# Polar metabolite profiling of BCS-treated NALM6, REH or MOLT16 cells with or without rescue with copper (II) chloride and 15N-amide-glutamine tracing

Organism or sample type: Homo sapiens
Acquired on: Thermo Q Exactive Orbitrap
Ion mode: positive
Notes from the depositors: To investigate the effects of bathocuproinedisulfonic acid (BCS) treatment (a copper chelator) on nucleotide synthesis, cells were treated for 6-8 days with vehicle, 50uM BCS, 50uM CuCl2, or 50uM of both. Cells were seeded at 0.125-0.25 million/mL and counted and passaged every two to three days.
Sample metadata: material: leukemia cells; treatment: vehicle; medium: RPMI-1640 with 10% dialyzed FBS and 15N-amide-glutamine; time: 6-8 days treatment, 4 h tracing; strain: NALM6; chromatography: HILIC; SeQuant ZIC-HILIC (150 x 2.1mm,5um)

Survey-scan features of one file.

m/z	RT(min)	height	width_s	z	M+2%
246.000	12.76	2.7e5	30	-	-
340.026	12.76	8.2e4	29	-	-
424.101	12.78	5.0e5	14	1	-
104.071	12.78	2.7e5	113	-	-
284.991	12.78	1.9e5	18	-	-
234.077	12.78	1.6e5	23	-	-
402.086	12.78	1.3e5	21	-	-
706.222	12.78	1.3e5	23	-	-
320.000	12.78	8.7e4	20	-	-
362.036	12.78	8.5e4	17	-	-
304.022	12.78	7.7e4	20	-	-
343.026	12.78	6.7e4	23	-	-
214.032	12.78	6.5e4	26	-	-
255.008	12.78	6.3e4	32	-	-
442.958	12.78	6.2e4	14	-	-
369.248	12.81	2.6e5	26	-	-
464.940	12.81	1.7e5	17	-	-
463.071	12.81	1.4e5	17	-	-
174.998	12.81	9.6e4	33	-	-
321.044	12.81	9.4e4	27	-	-
185.129	12.81	9.3e4	23	-	-
706.508	12.81	8.9e4	21	-	-
345.049	12.81	8.5e4	15	-	-
988.109	12.81	6.6e4	36	-	-
407.984	12.81	6.0e4	27	-	-
480.098	12.83	3.7e5	17	1	-
407.042	12.83	1.8e5	17	-	-
178.071	12.83	1.1e5	56	-	-
333.092	12.86	2.5e5	15	1	-
485.053	12.86	2.1e5	18	1	-
618.069	12.86	1.2e5	64	-	-
397.087	12.86	1.0e5	26	1	-
617.694	12.86	5.9e4	23	-	-
70.065	12.86	5.9e4	18	-	-
115.087	12.88	2.7e5	18	-	-
621.690	12.88	7.4e4	14	-	-
406.058	12.96	9.3e4	21	-	-
184.944	12.99	1.3e5	35	-	-
511.093	12.99	7.6e4	21	-	-
433.038	13.01	8.5e4	34	-	-
473.031	13.01	8.0e4	15	-	-
445.097	13.01	7.5e4	14	-	-
446.093	13.04	2.8e5	18	1	-
180.972	13.04	1.3e5	24	-	-
451.049	13.04	8.2e4	18	-	-
253.103	13.06	3.5e5	30	-	-
162.962	13.06	2.5e5	30	-	-
536.007	13.09	7.8e4	23	-	-
339.054	13.14	1.2e5	15	-	-
570.952	13.16	7.5e4	21	-	-
548.974	13.19	2.1e5	21	-	-
545.968	13.19	1.8e5	21	1	42
586.992	13.19	1.0e5	20	1	-
549.959	13.19	1.0e5	21	-	-
385.059	13.19	8.6e4	18	-	-
550.958	13.19	7.2e4	21	-	-
338.340	13.19	6.3e4	138	-	-
988.518	13.19	6.1e4	53	-	-
171.029	13.19	6.1e4	20	-	-
345.043	13.21	3.6e5	17	1	-
589.984	13.21	2.1e5	18	1	17
566.967	13.21	1.7e5	18	1	-
243.157	13.21	1.5e5	20	2	-
155.048	13.21	1.4e5	41	-	-
565.984	13.21	1.0e5	18	-	-
563.975	13.21	8.1e4	21	-	-
570.937	13.21	7.6e4	18	-	-
327.033	13.21	6.0e4	15	-	-
380.081	13.24	5.4e5	15	1	-
545.983	13.24	1.1e5	18	-	-
599.065	13.24	6.8e4	15	-	-
401.010	13.26	3.3e5	17	1	-
548.959	13.26	3.0e5	18	-	-
152.057	13.26	7.8e4	53	-	-
386.071	13.26	7.6e4	17	-	-
988.466	13.26	7.3e4	35	-	-
317.049	13.26	7.1e4	17	-	-
988.820	13.26	6.3e4	9	-	-
377.117	13.29	1.1e5	15	-	-
407.019	13.29	1.0e5	17	-	-
369.052	13.29	9.3e4	15	-	-
270.102	13.29	8.8e4	140	-	-
399.099	13.29	7.5e4	12	-	-
347.070	13.32	3.3e5	15	1	-
368.080	13.32	7.8e4	21	-	-
513.120	13.34	7.5e4	17	-	-
144.102	13.37	1.6e5	26	-	-
373.036	13.37	7.2e4	21	-	-
161.129	13.39	3.5e5	21	-	-
457.074	13.42	6.7e4	14	-	-
988.644	13.44	9.2e4	9	-	-
371.020	13.49	4.7e5	18	1	-
331.028	13.49	1.3e5	17	-	-
386.994	13.49	6.7e4	17	-	-
393.003	13.52	1.2e5	18	-	-
348.054	13.52	6.4e4	18	-	-
988.761	13.55	7.4e4	14	-	-
425.083	13.57	8.2e4	61	-	-
448.049	13.62	6.4e4	31	-	-
172.982	13.70	8.8e4	21	-	-
